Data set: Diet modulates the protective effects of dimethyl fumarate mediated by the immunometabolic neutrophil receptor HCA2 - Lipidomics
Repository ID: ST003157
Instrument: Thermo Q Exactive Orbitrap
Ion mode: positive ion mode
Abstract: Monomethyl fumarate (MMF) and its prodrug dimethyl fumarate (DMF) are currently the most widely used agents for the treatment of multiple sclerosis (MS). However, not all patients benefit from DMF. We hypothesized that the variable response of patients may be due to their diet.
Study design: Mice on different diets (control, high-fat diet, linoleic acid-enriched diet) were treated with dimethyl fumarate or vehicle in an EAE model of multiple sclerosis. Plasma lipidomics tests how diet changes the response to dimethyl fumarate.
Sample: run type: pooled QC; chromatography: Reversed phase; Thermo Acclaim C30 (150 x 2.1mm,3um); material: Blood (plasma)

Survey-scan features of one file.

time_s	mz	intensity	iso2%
877	854.6608	5.9e5	-
877	994.7165	3.4e5	-
877	864.6054	2.6e5	-
880	411.3458	1.0e7	-
880	850.6661	9.7e6	-
880	439.3772	8.2e6	-
880	649.4788	7.4e6	-
880	656.5809	6.7e6	-
884	796.6174	2.2e6	-
884	872.6490	1.7e6	-
884	802.5726	1.4e6	-
884	794.6416	9.3e5	-
884	770.6029	8.6e5	-
884	916.6780	6.4e5	-
884	820.6181	4.2e5	-
886	780.5888	1.2e7	-
886	846.6318	7.6e6	-
886	1275.9968	4.5e6	-
886	851.6367	4.3e6	21
886	828.6430	3.0e6	25
886	1682.8362	3.0e6	-
886	1593.2649	2.8e6	72
886	971.6398	2.8e6	-
886	798.6365	2.7e6	-
886	1637.3285	2.3e6	73
886	1659.3104	1.8e6	73
886	1232.0142	1.8e6	-
886	776.5907	1.7e6	-
886	1309.9906	1.6e6	-
886	917.6701	1.0e6	-
886	869.6562	9.3e5	-
886	1284.9927	9.1e5	-
886	1644.2881	8.8e5	-
886	1609.2965	6.4e5	-
886	1345.4920	5.8e5	-
886	935.5905	5.3e5	-
886	1270.9786	5.0e5	-
886	914.6168	4.4e5	-
886	718.6095	3.9e5	-
886	1318.9815	3.8e5	-
886	1108.6174	3.2e5	-
890	1242.0026	8.9e6	-
890	876.6819	5.8e6	22
890	962.7187	5.5e6	22
890	1648.8437	5.0e6	-
890	1716.3287	3.7e6	59
890	836.1648	2.4e6	-
890	744.6251	2.0e6	-
890	795.6740	1.7e6	-
890	2298.5940	1.7e6	-
890	467.4084	1.5e6	-
890	1577.6195	1.1e6	-
890	1635.3160	9.1e5	-
890	815.7692	8.7e5	-
890	1590.6157	7.4e5	-
890	1378.4781	7.4e5	-
890	872.7310	7.2e5	-
890	1247.9898	6.8e5	-
890	1172.2858	5.5e5	-
890	1343.9866	5.1e5	-
890	1678.3138	4.2e5	-
894	1506.8986	8.9e6	41
894	732.5887	3.8e6	-
894	1182.2733	1.4e6	-
894	591.5704	1.2e6	-
894	1631.3266	1.2e6	-
894	1589.1144	1.1e6	-
894	1466.9058	7.5e5	-
894	1785.3220	6.8e5	-
894	1547.2675	6.2e5	-
894	904.1522	4.9e5	-
894	766.6067	2.6e5	-
897	972.6434	1.6e6	-
897	808.6216	1.5e6	-
897	1039.6268	1.3e6	-
897	585.4289	1.2e6	-
897	1482.2166	1.2e6	39
897	890.6618	9.0e5	-
897	1107.6160	8.0e5	-
897	898.6651	7.5e5	-
897	1528.8821	5.5e5	-
897	667.6020	5.2e5	-
897	985.6566	4.7e5	-
900	812.6139	1.0e7	-
900	838.6281	1.0e7	-
900	842.6616	4.3e6	15
900	994.7243	2.5e6	-
900	1625.2842	1.8e6	-
900	654.5659	1.5e6	-
900	906.6164	1.4e6	17
900	1600.3538	1.2e6	62
900	1603.3064	9.1e5	50
900	864.6441	8.6e5	-
900	664.5868	7.6e5	-
900	1281.8412	5.7e5	-
900	1690.3139	3.9e5	-
900	1231.4826	3.6e5	-
903	1596.3117	3.7e6	54
903	643.5269	3.1e6	-
903	880.6007	1.6e6	-
903	1430.1855	1.5e6	-
903	1599.2695	1.2e6	-
903	819.6938	1.1e6	-
903	1575.3338	1.1e6	-
903	825.6215	1.1e6	21
903	616.5635	7.7e5	-
903	750.5753	6.4e5	-
903	787.7303	6.3e5	-
903	1618.2658	4.4e5	-
903	948.5885	2.5e5	-
907	782.6067	1.2e7	15
907	877.6380	7.1e6	15
907	822.6325	3.2e6	-
907	641.5866	3.0e6	14
907	756.5905	2.7e6	-
907	804.5869	2.1e6	-
907	945.6260	1.6e6	20
907	826.5685	1.3e6	-
907	1013.6133	1.0e6	-
907	1569.2698	1.0e6	50
907	894.6284	7.3e5	-
907	670.6352	6.9e5	-
907	894.5590	5.7e5	-
907	1081.5998	5.5e5	-
907	1591.2476	5.2e5	-
907	778.5731	4.4e5	-
907	1149.5914	4.3e5	-
907	769.6566	4.1e5	-
907	854.6663	4.0e5	-
907	810.1538	3.7e5	-
907	962.5436	3.6e5	-
907	933.7156	3.1e5	-
907	1027.6271	3.1e5	-
907	868.6136	2.6e5	-
907	846.7172	2.5e5	-
907	824.1383	2.5e5	-
907	1003.5828	2.3e5	-
909	1619.3266	4.7e6	64
909	659.5222	2.0e6	-
909	839.6992	1.9e6	15
909	628.6030	1.8e6	-
909	646.6129	9.8e5	-
909	1632.3082	5.3e5	55
909	601.5159	4.7e5	-
909	832.5814	4.1e5	-
909	861.6859	4.1e5	-
909	836.6156	3.4e5	-
913	810.6824	1.2e7	16
913	630.6184	8.8e6	10
913	668.5953	3.2e6	-
913	892.6801	2.8e6	20
913	1642.3389	2.4e6	59
913	669.5424	1.7e6	-
913	612.6078	1.4e6	-
913	900.6509	8.0e5	20
913	914.6604	5.9e5	-
913	890.6222	4.0e5	-
913	1012.7363	3.7e5	-
913	649.6322	2.6e5	-
915	685.5377	2.3e6	15
915	680.5832	1.3e6	12
915	1369.3843	6.5e5	-
915	1217.8229	3.9e5	-
915	1195.8406	3.5e5	37
915	774.6020	3.4e5	-
915	1036.6262	3.1e5	-
915	988.7357	3.1e5	-
915	519.4411	2.5e5	-
915	701.5124	2.4e5	-
920	996.7429	1.4e6	24
920	1018.7234	2.3e5	-
922	529.4619	4.0e6	8
922	671.5228	2.8e6	9
922	666.5676	1.9e6	7
922	569.4544	1.1e6	-
922	555.5814	4.4e5	-
922	694.5979	4.3e5	-
922	546.4622	4.3e5	-
922	687.4965	2.5e5	-
924	766.6565	1.0e7	14
924	784.6675	8.3e6	15
924	758.6069	4.8e6	11
924	604.6030	4.3e6	10
924	617.5872	1.6e6	11
924	780.5894	1.1e6	-
924	1590.3095	1.0e6	-
924	586.5925	7.1e5	-
924	545.4568	6.8e5	-
924	802.5719	6.7e5	-
924	874.6323	5.8e5	-
924	473.3989	4.9e5	-
924	643.5828	4.4e5	-
924	1593.3192	4.3e5	-
924	870.5579	3.1e5	-
924	828.5872	2.8e5	-
924	938.5462	2.6e5	-
927	970.7270	2.6e6	21
927	1621.3347	5.3e5	-
927	992.7087	4.4e5	-
927	602.5881	3.1e5	-
927	1010.6107	2.9e5	-
929	866.6635	4.8e6	-
929	868.6787	3.1e6	15
929	850.6681	2.5e6	-
929	654.6399	8.1e5	-
929	888.6460	7.7e5	-
929	695.5589	6.6e5	-
929	890.6612	5.4e5	-
929	872.6508	4.6e5	-
929	669.6206	4.6e5	-
929	631.5277	3.3e5	-
929	1175.6061	2.7e5	-
929	685.5513	2.5e5	-
932	906.2601	4.4e6	80
932	903.6552	2.4e6	-
932	971.6439	9.1e5	-
932	1039.6308	6.7e5	-
932	864.6853	4.0e5	-
932	813.7655	3.4e5	-
932	1108.6218	2.9e5	27
932	893.6267	2.6e5	-
932	657.5435	2.5e5	-
935	647.5200	1.2e6	10
935	827.6710	9.8e5	-
936	685.4372	4.5e5	17
936	900.6855	4.4e5	-
938	935.7323	1.1e6	23
938	1079.9011	4.1e5	30
940	1498.9383	7.3e5	44
940	1520.9201	4.6e5	42
940	1515.9641	3.9e5	38
940	618.5804	3.7e5	-
940	711.5553	2.4e5	-
943	688.6231	2.7e6	11
943	666.6410	2.1e6	11
943	808.6235	1.1e6	-
943	593.5995	8.7e5	8
943	615.5815	4.9e5	-
946	842.6648	5.9e6	16
946	827.7027	5.3e6	16
946	789.6862	2.6e6	13
946	849.6845	1.4e6	-
946	972.7446	1.2e6	20
946	784.6241	8.4e5	-
946	864.6467	7.6e5	-
946	811.6670	5.8e5	-
946	946.7288	5.4e5	-
946	752.6212	5.0e5	-
946	792.6721	4.4e5	-
946	992.7638	4.2e5	-
946	917.6726	3.9e5	-
946	1014.7480	3.4e5	-
946	648.6298	3.1e5	-
946	630.6199	2.8e5	-
946	756.6159	2.8e5	-
946	932.6355	2.5e5	-
946	806.6068	2.4e5	-
948	832.6656	1.7e6	-
948	656.5971	1.1e6	11
948	616.6047	4.1e5	-
948	810.6858	3.0e5	-
948	634.6150	2.6e5	-
950	858.6393	2.9e5	-
950	727.4844	2.4e5	-
951	619.6034	4.8e5	-
954	662.6070	3.3e6	11
954	640.6250	3.1e6	9
954	746.6066	8.3e5	-
954	622.6142	5.4e5	21
954	705.5017	4.5e5	16
954	840.6825	2.7e5	-
954	669.5444	2.7e5	-
955	902.7008	9.0e5	-
955	846.7053	8.0e5	-
955	874.6682	6.9e5	-
955	804.6486	6.7e5	-
955	1463.2838	2.8e5	-
959	833.7102	1.9e6	16
959	684.6505	9.6e5	-
959	1624.3441	6.6e5	48
959	855.6928	6.4e5	-
959	801.7639	6.1e5	-
959	839.6385	6.0e5	16
959	881.6254	5.3e5	36
959	905.6695	5.0e5	-
959	630.5797	4.8e5	-
959	782.6072	3.6e5	-
959	996.7404	3.3e5	-
959	796.6232	3.2e5	-
959	1017.5991	3.2e5	-
959	1109.6333	3.1e5	23
959	808.6619	3.1e5	-
959	733.5947	3.1e5	-
959	590.5873	2.9e5	-
959	1231.5930	2.7e5	-
959	677.5479	2.5e5	-
959	1044.6186	2.4e5	-
961	891.6543	5.3e6	14
961	959.6420	1.8e6	16
961	1027.6295	1.3e6	14
961	1443.4022	6.2e5	-
961	948.7424	5.7e5	-
961	1163.6054	4.8e5	31
961	964.7376	4.6e5	-
961	1442.4005	4.3e5	-
961	1446.3975	3.7e5	-
961	824.1683	3.5e5	-
961	764.5923	3.0e5	-
961	949.6120	2.9e5	50
961	976.6299	2.8e5	-
963	1095.6172	9.6e5	20
963	908.6444	6.0e5	-
963	827.6705	4.3e5	-
963	1041.6451	3.4e5	-
963	973.6566	3.4e5	-
963	517.4615	2.9e5	-
965	830.6630	7.1e5	-
965	904.7142	3.6e5	-
966	829.2663	1.1e6	74
966	888.3173	2.9e5	51
966	887.3180	2.6e5	-
966	874.3228	2.4e5	69
971	915.7051	1.1e6	-
971	832.6195	5.4e5	-
971	889.6887	4.8e5	-
971	669.6173	4.4e5	15
971	854.6001	3.9e5	-
973	618.6173	2.3e6	11
973	810.6366	2.3e6	11
973	876.6816	1.3e6	-
973	619.5256	1.0e6	-
973	737.5688	8.9e5	-
973	600.6062	4.3e5	-
973	888.6462	4.3e5	-
976	780.6697	6.8e6	14
976	798.6807	5.6e6	16
976	830.7048	1.9e6	16
976	1258.0738	1.8e6	35
976	1459.2072	1.7e6	58
976	668.6516	1.6e6	11
976	671.5573	1.5e6	-
976	1310.1027	1.4e6	46
976	850.6667	1.2e6	-
976	666.6012	8.4e5	-
976	784.6198	8.0e5	-
976	732.6135	7.8e5	-
976	616.6023	4.2e5	-
976	579.5325	3.9e5	-
976	650.6452	3.6e5	-
976	634.6115	2.7e5	-
976	909.7140	2.6e5	-
976	806.6013	2.4e5	-
978	1316.0559	5.2e6	43
978	697.6062	2.6e6	-
978	661.4775	1.5e6	-
978	758.6038	1.5e6	-
978	834.6352	1.3e6	-
978	865.4975	1.0e6	-
978	880.6730	1.0e6	29
978	656.6555	9.7e5	-
978	640.5845	8.9e5	-
978	631.5632	8.9e5	-
978	1300.2130	8.8e5	-
978	1001.4706	5.1e5	-
978	1300.2892	5.1e5	-
978	780.5867	4.1e5	-
978	875.7118	4.0e5	-
978	879.5135	3.2e5	-
978	743.5376	3.1e5	-
978	1385.0602	2.7e5	-
978	802.5676	2.5e5	-
978	712.6434	2.5e5	-
978	836.6118	2.3e5	-
980	684.6110	1.2e7	10
980	878.6972	4.7e6	15
980	729.5230	3.0e6	16
980	1284.0894	2.9e6	35
980	698.6012	1.9e6	10
980	827.6987	1.7e6	-
980	645.5426	1.4e6	-
980	605.5477	1.4e6	-
980	1301.2463	1.2e6	-
980	1300.9247	1.1e6	-
980	797.5081	9.4e5	-
980	1368.0698	8.4e5	-
980	746.5107	8.2e5	-
980	933.4856	7.3e5	-
980	439.4079	6.4e5	-
980	325.0164	6.1e5	-
980	325.2671	4.6e5	-
980	719.4934	4.6e5	-
980	720.4972	3.6e5	-
980	439.3377	2.9e5	-
980	947.5008	2.8e5	-
980	855.4698	2.5e5	-
980	923.4568	2.4e5	-
982	411.3453	4.6e6	-
982	776.6504	2.0e6	13
982	1242.0764	7.9e5	33
982	786.6340	4.9e5	-
